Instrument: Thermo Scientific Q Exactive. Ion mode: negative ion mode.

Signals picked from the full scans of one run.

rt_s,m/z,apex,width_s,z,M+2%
641,83.025,4.7e5,3,-,-
641,91.030,1.3e5,2,-,-
641,82.030,1.2e5,5,-,-
641,87.045,4.0e5,54,1,-
641,173.082,3.4e5,6,-,-
641,72.009,2.7e5,7,-,-
641,129.032,1.2e5,11,-,-
642,111.947,2.9e5,11,-,-
642,396.018,1.6e5,12,-,-
642,163.040,1.5e5,27,-,-
642,390.097,1.3e5,5,-,-
642,313.035,1.2e5,5,-,-
642,164.000,3.8e5,14,-,-
642,521.033,2.1e5,11,-,-
642,374.036,6.2e5,5,-,-
642,250.026,5.9e5,6,-,-
643,624.066,4.8e5,5,1,-
643,81.953,2.8e5,7,-,-
643,128.007,1.1e5,5,-,-
643,273.000,1.8e5,13,-,-
643,266.019,3.3e5,12,-,-
643,501.046,2.6e5,5,-,-
643,749.080,2.3e5,5,1,-
643,250.020,1.4e5,4,-,-
644,106.981,4.3e5,7,-,-
644,127.006,3.3e5,6,-,-
644,207.989,2.9e5,16,-,-
644,251.026,1.9e5,5,-,-
644,626.062,1.4e5,4,-,-
644,116.111,2.0e5,3,-,-
644,105.019,1.2e5,9,-,-
644,874.094,1.2e5,7,1,-
645,101.061,6.1e5,2,-,-
645,349.038,1.2e5,6,-,-
645,362.102,9.3e5,7,1,-
646,91.030,1.5e5,2,-,-
646,96.970,3.4e5,7,-,-
647,187.003,2.2e5,16,-,-
647,210.999,1.8e5,34,-,-
647,254.981,1.3e5,7,-,-
648,152.986,5.9e5,8,-,-
648,116.111,4.4e5,2,-,-
648,183.004,1.9e5,40,-,-
648,117.004,1.1e5,8,-,-
649,116.032,4.6e5,4,-,-
650,208.985,7.1e5,6,-,-
650,181.966,1.2e5,10,-,-
650,116.112,5.5e5,3,-,-
650,117.004,1.3e5,7,-,-
652,96.970,4.5e5,12,-,-
652,123.989,3.9e5,32,-,-
652,156.991,3.6e5,75,-,-
652,253.086,2.0e5,9,1,-
652,357.109,3.5e5,13,-,-
652,202.048,1.9e5,13,-,-
652,107.036,1.5e5,7,-,-
652,91.030,1.2e5,4,-,-
652,336.060,2.3e5,11,1,-
654,125.900,1.2e5,4,-,-
656,122.976,3.9e5,22,-,-
657,124.991,1.5e5,24,-,-
657,96.045,3.8e5,13,-,-
658,184.025,4.9e5,13,1,-
658,121.972,1.6e5,23,-,-
658,91.030,1.1e5,6,-,-
658,116.113,5.6e5,4,1,-
658,87.045,4.3e5,46,-,-
659,140.035,4.7e5,13,1,-
659,126.905,3.2e5,18,-,-
659,114.937,1.4e5,3,-,-
659,125.900,1.9e5,7,-,-
659,96.977,1.5e5,46,-,-
659,212.059,2.4e5,20,-,-
659,225.015,1.9e5,22,-,-
659,117.004,1.3e5,6,-,-
660,198.075,7.1e5,22,-,-
660,258.083,2.0e5,21,-,-
660,241.012,1.6e5,9,-,-
661,229.992,3.4e5,14,-,-
661,118.078,1.6e5,19,-,-
661,200.054,1.3e5,21,-,-
661,166.996,2.9e5,7,-,-
662,156.064,2.7e5,21,-,-
662,251.973,1.3e5,11,-,-
662,125.900,1.8e5,1,-,-
662,179.038,7.1e5,70,-,-
662,96.970,4.4e5,5,-,-
662,135.971,4.0e5,55,-,-
663,114.937,1.4e5,5,-,-
663,166.996,3.3e5,2,1,-
663,116.030,6.5e5,2,1,-
663,126.905,3.1e5,46,-,-
663,124.984,2.1e5,29,-,-
664,91.030,1.3e5,2,-,-
664,96.970,4.0e5,2,-,-
664,125.900,1.9e5,13,-,-
664,147.018,1.8e5,14,-,-
664,254.015,1.2e5,33,-,-
664,166.996,2.9e5,2,-,-
665,116.111,8.5e5,2,-,-
665,117.056,1.4e5,51,-,-
665,117.004,1.2e5,2,-,-
665,134.865,1.2e5,29,-,-
666,116.112,8.9e5,3,-,-
666,96.970,4.4e5,2,-,-
667,278.000,1.2e5,31,-,-
668,330.021,2.7e5,12,-,-
668,267.025,2.4e5,10,-,-
668,235.953,2.2e5,29,-,-
669,114.937,1.3e5,7,-,-
669,259.130,6.5e5,15,1,-
669,115.077,5.9e5,38,-,-
669,172.958,1.9e5,38,-,-
671,116.032,6.0e5,4,-,-
672,101.981,1.3e5,31,-,-
673,118.005,3.6e5,125,-,-
673,116.112,5.3e5,7,-,-
673,144.975,1.4e5,34,-,-
674,290.088,1.9e5,15,1,-
674,181.009,1.3e5,31,-,-
674,117.004,1.4e5,12,-,-
675,100.986,1.9e5,34,-,-
676,159.066,1.2e5,19,-,-
678,348.087,2.1e5,11,-,-
679,96.970,5.6e5,22,-,-
679,134.895,3.0e5,43,-,-
680,116.113,2.7e5,4,-,-
680,116.032,2.5e5,2,-,-
680,173.002,1.5e5,15,-,-
681,143.991,1.4e5,21,-,-
681,376.066,7.3e5,14,1,-
681,95.014,1.3e5,3,-,-
682,116.111,2.2e5,8,-,-
682,86.025,2.2e5,131,-,-
682,125.900,1.1e5,3,-,-
682,116.031,2.4e5,6,-,-
682,295.067,1.4e5,7,-,-
682,304.061,1.9e5,14,-,-
683,183.012,3.5e5,11,-,-
683,100.004,2.8e5,108,-,-
683,330.130,1.4e5,12,-,-
683,129.019,1.3e5,22,-,-
683,120.067,1.2e5,15,-,-
684,95.014,1.8e5,2,-,-
684,139.023,1.6e5,11,-,-
684,102.056,2.2e5,22,-,-
685,95.014,2.4e5,2,-,-
687,179.132,2.7e5,4,-,-
687,95.014,2.5e5,2,-,-
688,114.028,2.6e5,6,-,-
688,119.976,3.5e5,6,-,-
689,296.135,5.0e5,25,-,-
689,72.993,4.3e5,9,-,-
689,244.067,1.5e5,22,-,-
689,116.113,1.3e5,5,-,-
689,128.072,1.4e5,18,-,-
689,83.014,1.2e5,3,-,-
691,239.198,2.1e5,6,-,-
691,83.014,1.5e5,2,-,-
692,178.978,4.5e5,4,-,-
692,238.954,1.2e5,2,-,-
693,72.993,5.3e5,4,-,-
693,179.134,4.5e5,5,-,-
693,95.014,4.1e5,5,-,-
693,178.980,5.2e5,2,-,-
693,116.032,1.2e5,6,-,-
693,153.017,3.0e5,12,-,-
693,238.958,2.8e5,6,1,-
693,253.086,1.6e5,11,-,-
693,241.930,1.4e5,9,-,-
693,88.997,1.3e5,4,-,-
694,216.099,1.1e5,6,-,-
694,83.014,1.7e5,2,-,-
695,241.934,1.2e5,13,-,-
695,87.045,4.7e5,8,-,-
695,72.993,6.3e5,3,-,-
695,201.038,3.7e5,38,-,-
695,125.024,3.5e5,9,-,-
695,153.017,3.3e5,26,-,-
696,119.976,2.9e5,9,-,-
696,89.051,1.9e5,9,-,-
696,119.076,1.3e5,5,-,-
696,112.017,1.2e5,2,-,-
696,179.133,6.5e5,4,1,-
696,286.060,4.4e5,14,-,-
696,263.009,3.0e5,13,-,-
696,215.133,1.2e5,6,-,-
697,175.047,1.8e5,11,-,-
697,242.172,1.5e5,13,-,-
697,145.014,3.8e5,2,-,-
697,115.004,1.6e5,3,-,-
697,118.993,1.4e5,4,-,-
698,241.931,1.5e5,5,-,-
698,125.024,4.3e5,3,-,-
698,83.025,2.8e5,13,-,-
698,366.108,2.7e5,38,-,-
698,217.047,1.2e5,22,-,-
698,83.014,2.4e5,5,-,-
699,72.993,7.9e5,6,-,-
699,101.061,5.6e5,3,-,-
